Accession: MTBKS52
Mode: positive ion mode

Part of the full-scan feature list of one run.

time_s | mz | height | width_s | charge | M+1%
225 | 245.193 | 7.0e1 | 3 | - | -
225 | 130.973 | 4.1e1 | 6 | - | -
225 | 410.184 | 3.1e1 | 3 | - | -
225 | 111.986 | 1.8e1 | 2 | - | -
226 | 452.150 | 3.1e1 | 3 | - | -
227 | 680.079 | 7.7e1 | 6 | - | -
227 | 1183.311 | 5.8e1 | 4 | - | -
228 | 597.158 | 8.6e1 | 7 | - | -
228 | 547.592 | 1.2e1 | 4 | - | -
228 | 607.614 | 4.8e1 | 4 | - | -
228 | 587.226 | 2.0e1 | 3 | - | -
229 | 586.714 | 1.0e1 | 6 | - | -
229 | 727.218 | 1.3e2 | 3 | - | -
229 | 177.060 | 2.9e1 | 5 | - | -
229 | 263.144 | 2.4e1 | 7 | - | -
230 | 158.970 | 5.7e1 | 4 | - | -
230 | 633.074 | 1.4e1 | 3 | - | -
230 | 457.124 | 1.2e1 | 5 | - | -
230 | 1217.221 | 2.9e1 | 4 | - | -
230 | 114.075 | 1.1e1 | 4 | - | -
231 | 608.119 | 9.3e1 | 5 | 2 | 58
231 | 1742.391 | 1.3e2 | 5 | - | -
232 | 1200.296 | 2.7e1 | 5 | - | -
232 | 207.144 | 6.7e1 | 3 | - | -
232 | 141.971 | 2.6e1 | 7 | - | -
232 | 568.835 | 2.4e1 | 4 | - | -
233 | 128.955 | 2.3e1 | 5 | - | -
234 | 209.161 | 8.5e1 | 3 | - | -
234 | 233.091 | 8.0e1 | 3 | - | -
235 | 1834.355 | 6.6e1 | 3 | - | -
235 | 1276.247 | 8.8e1 | 4 | - | -
235 | 1244.321 | 4.7e1 | 4 | - | -
235 | 1272.236 | 3.0e1 | 3 | - | -
236 | 668.095 | 1.8e1 | 6 | - | -
237 | 640.292 | 7.9e1 | 4 | - | -
237 | 431.250 | 2.0e1 | 4 | - | -
237 | 365.144 | 2.9e1 | 3 | - | -
238 | 557.269 | 9.1e0 | 4 | - | -
239 | 130.974 | 4.1e1 | 5 | - | -
239 | 128.958 | 3.8e1 | 5 | - | -
